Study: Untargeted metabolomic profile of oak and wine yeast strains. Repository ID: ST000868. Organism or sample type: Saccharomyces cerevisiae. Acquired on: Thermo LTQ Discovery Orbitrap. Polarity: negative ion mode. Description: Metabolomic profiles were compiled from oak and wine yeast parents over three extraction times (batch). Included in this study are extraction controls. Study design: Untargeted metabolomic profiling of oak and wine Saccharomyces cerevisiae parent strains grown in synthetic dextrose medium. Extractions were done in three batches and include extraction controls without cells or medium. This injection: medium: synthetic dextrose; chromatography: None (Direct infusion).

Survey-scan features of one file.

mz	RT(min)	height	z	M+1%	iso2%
96.961	0.07	3.0e6	-	-	-
167.044	0.07	1.1e5	-	-	-
260.874	0.07	5.8e4	-	-	-
216.125	0.07	3.5e4	-	-	-
187.042	0.07	3.3e4	-	-	-
307.195	0.08	1.1e6	1	15	-
367.106	0.08	9.6e5	-	-	-
293.180	0.08	7.8e5	1	14	5
279.164	0.08	6.4e5	-	-	-
178.964	0.08	2.4e5	-	-	-
366.109	0.08	2.0e5	-	-	-
168.028	0.08	1.9e5	-	-	-
337.206	0.08	1.6e5	-	-	-
328.059	0.08	1.4e5	-	-	-
360.971	0.08	1.3e5	-	-	-
238.892	0.08	1.2e5	-	-	-
323.190	0.08	1.1e5	-	-	-
265.012	0.08	1.1e5	-	-	-
141.018	0.08	7.9e4	-	-	-
439.274	0.08	6.9e4	-	-	-
425.259	0.08	5.6e4	-	-	-
286.994	0.08	5.4e4	-	-	-
153.017	0.08	4.9e4	-	-	-
188.057	0.08	4.2e4	-	-	-
139.008	0.08	3.7e4	-	-	-
399.852	0.08	3.7e4	-	-	-
284.014	0.08	3.3e4	-	-	-
266.005	0.08	2.9e4	-	-	-
118.943	0.09	1.3e5	-	-	-
299.006	0.09	1.1e5	-	-	-
229.012	0.09	8.4e4	-	-	-
571.290	0.09	6.8e4	-	-	-
238.985	0.09	6.7e4	-	-	-
426.027	0.09	6.2e4	-	-	-
171.007	0.09	5.6e4	-	-	-
208.974	0.09	5.5e4	-	-	-
418.956	0.09	5.4e4	-	-	-
677.498	0.09	5.2e4	-	-	-
479.070	0.09	5.2e4	-	-	-
178.973	0.09	4.5e4	-	-	-
302.968	0.09	3.1e4	-	-	-
313.239	0.09	3.1e4	-	-	-
458.939	0.09	2.9e4	-	-	-
285.010	0.10	1.3e5	-	-	-
309.175	0.10	8.0e4	-	-	-
363.111	0.10	6.5e4	-	-	-
358.842	0.10	4.4e4	-	-	-
187.026	0.10	4.1e4	-	-	-
775.465	0.10	4.0e4	-	-	-
379.070	0.10	3.3e5	-	-	-
404.045	0.10	2.0e5	-	-	-
352.225	0.10	3.4e4	-	-	-
198.919	0.10	3.1e4	-	-	-
96.961	0.11	1.4e7	-	-	-
265.148	0.11	5.4e5	1	16	-
338.989	0.11	2.9e5	-	-	-
216.919	0.11	2.7e5	-	-	-
223.029	0.11	1.3e5	-	-	-
265.996	0.11	8.6e4	-	-	-
356.991	0.11	6.2e4	-	-	-
190.964	0.11	5.8e4	-	-	-
313.045	0.11	4.4e4	-	-	-
254.904	0.11	3.5e4	-	-	-
316.872	0.11	3.4e4	-	-	-
456.808	0.11	3.3e4	-	-	-
175.092	0.11	3.2e4	-	-	-
259.023	0.12	3.0e5	-	-	-
196.924	0.12	2.7e5	-	-	-
199.171	0.12	2.6e5	-	-	-
299.260	0.12	2.3e5	1	26	-
254.221	0.12	1.6e5	-	-	-
91.041	0.12	1.2e5	-	-	-
269.249	0.12	1.1e5	-	-	-
184.986	0.12	8.4e4	-	-	-
156.927	0.12	8.0e4	-	-	-
250.145	0.12	4.2e4	-	-	-
129.093	0.12	3.8e4	-	-	-
160.008	0.12	3.4e4	-	-	-
283.265	0.13	3.2e6	1	16	1
216.910	0.13	2.1e6	-	-	-
227.202	0.13	1.8e6	1	13	-
281.249	0.13	1.1e6	1	19	-
336.859	0.13	2.4e5	-	-	-
311.169	0.13	1.7e5	-	-	-
297.244	0.13	1.1e5	-	-	-
118.981	0.13	7.8e4	-	-	-
117.037	0.13	7.4e4	-	-	-
282.954	0.13	6.6e4	-	-	-
205.036	0.13	5.3e4	-	-	-
134.048	0.13	3.9e4	-	-	-
164.072	0.13	3.5e4	-	-	-
217.910	0.13	3.4e4	-	-	-
254.079	0.13	3.3e4	-	-	-
394.946	0.13	2.9e4	-	-	-
79.958	0.14	2.0e6	-	-	-
78.959	0.14	3.5e5	-	-	-
218.906	0.14	1.8e5	-	-	-
143.108	0.14	1.3e5	-	-	-
314.877	0.14	1.2e5	-	-	-
97.960	0.14	8.7e4	-	-	-
87.009	0.14	8.3e4	-	-	-
472.783	0.14	7.8e4	-	-	-
114.057	0.14	7.3e4	-	-	-
81.954	0.14	6.1e4	-	-	-
354.830	0.14	6.0e4	-	-	-
297.154	0.14	5.6e4	-	-	-
129.020	0.14	4.4e4	-	-	-
195.927	0.14	3.9e4	-	-	-
210.089	0.14	3.3e4	-	-	-
243.197	0.14	2.5e4	-	-	-
194.928	0.14	4.0e6	-	-	-
255.233	0.14	4.0e6	1	14	1
253.218	0.14	1.1e6	-	-	-
98.956	0.14	6.9e5	-	-	-
171.140	0.14	3.9e5	1	10	-
89.025	0.14	3.2e5	-	-	-
352.834	0.14	2.9e5	-	-	-
271.228	0.14	2.5e5	1	17	-
325.185	0.14	2.1e5	-	-	-
368.808	0.14	1.4e5	-	-	-
272.089	0.14	1.4e5	-	-	-
339.201	0.14	1.3e5	-	-	-
59.014	0.14	1.3e5	-	-	-
143.047	0.14	1.2e5	-	-	-
130.088	0.14	1.1e5	-	-	-
330.851	0.14	1.0e5	-	-	-
276.112	0.14	9.5e4	2	36	-
116.072	0.14	8.1e4	-	-	-
196.932	0.14	7.8e4	-	-	-
266.959	0.14	7.0e4	-	-	-
353.201	0.14	6.5e4	-	-	-
289.033	0.14	6.3e4	-	-	-
297.048	0.14	4.9e4	-	-	-
148.992	0.14	4.2e4	-	-	-
200.174	0.14	3.6e4	-	-	-
315.255	0.14	3.4e4	-	-	-
66.085	0.14	3.0e4	-	-	-
96.961	0.15	1.6e7	-	-	-
232.884	0.15	1.6e6	-	-	-
111.009	0.15	3.9e5	-	-	-
132.997	0.15	1.0e5	-	-	-
174.938	0.15	9.4e4	-	-	-
234.879	0.15	8.4e4	-	-	-
269.213	0.15	6.6e4	-	-	-
376.945	0.15	5.8e4	-	-	-
488.756	0.15	5.3e4	-	-	-
191.020	0.15	5.3e4	-	-	-
241.012	0.15	4.7e4	-	-	-
87.552	0.15	2.2e4	-	-	-
101.025	0.16	3.9e5	-	-	-
113.025	0.16	3.6e5	-	-	-
71.014	0.16	2.4e5	-	-	-
393.085	0.16	1.8e5	-	-	-
254.866	0.16	1.2e5	-	-	-
85.030	0.16	1.1e5	-	-	-
378.073	0.16	1.1e5	-	-	-
314.980	0.16	1.0e5	-	-	-
380.073	0.16	4.3e4	-	-	-
312.173	0.16	3.0e4	-	-	-
194.937	0.17	7.0e5	-	-	-
272.056	0.17	3.1e5	-	-	-
125.025	0.17	1.0e5	-	-	-
98.965	0.17	9.0e4	-	-	-
374.817	0.17	5.9e4	-	-	-
392.089	0.17	4.1e4	-	-	-
280.986	0.18	6.8e4	-	-	-
234.883	0.18	6.7e4	-	-	-
95.014	0.18	5.8e4	-	-	-
224.948	0.18	5.4e4	-	-	-
326.188	0.18	4.4e4	-	-	-
216.929	0.18	3.9e4	-	-	-
74.025	0.18	1.9e4	-	-	-
321.064	0.19	8.8e4	-	-	-
174.948	0.19	8.0e4	-	-	-
138.981	0.19	4.7e4	-	-	-
277.024	0.19	6.8e5	-	-	-
131.083	0.19	5.9e5	-	-	-
132.031	0.19	5.0e5	-	-	-
306.077	0.19	4.1e5	-	-	-
128.036	0.19	3.5e5	-	-	-
232.893	0.19	2.1e5	-	-	-
168.991	0.19	1.6e5	-	-	-
88.041	0.19	1.2e5	-	-	-
434.930	0.19	1.1e5	-	-	-
270.840	0.19	1.0e5	-	-	-
206.938	0.19	9.7e4	-	-	-
303.952	0.19	7.7e4	-	-	-
390.790	0.19	7.2e4	-	-	-
450.903	0.19	7.1e4	-	-	-
280.995	0.19	6.6e4	-	-	-
319.926	0.19	6.4e4	-	-	-
310.013	0.19	6.3e4	-	-	-
335.080	0.19	6.0e4	-	-	-
254.959	0.19	5.2e4	-	-	-
321.100	0.19	4.7e4	-	-	-
146.046	0.20	1.8e6	1	3	-
174.089	0.20	4.6e5	-	-	-
102.057	0.20	4.1e5	-	-	-
277.033	0.20	2.7e5	-	-	-
119.035	0.20	1.1e5	-	-	-
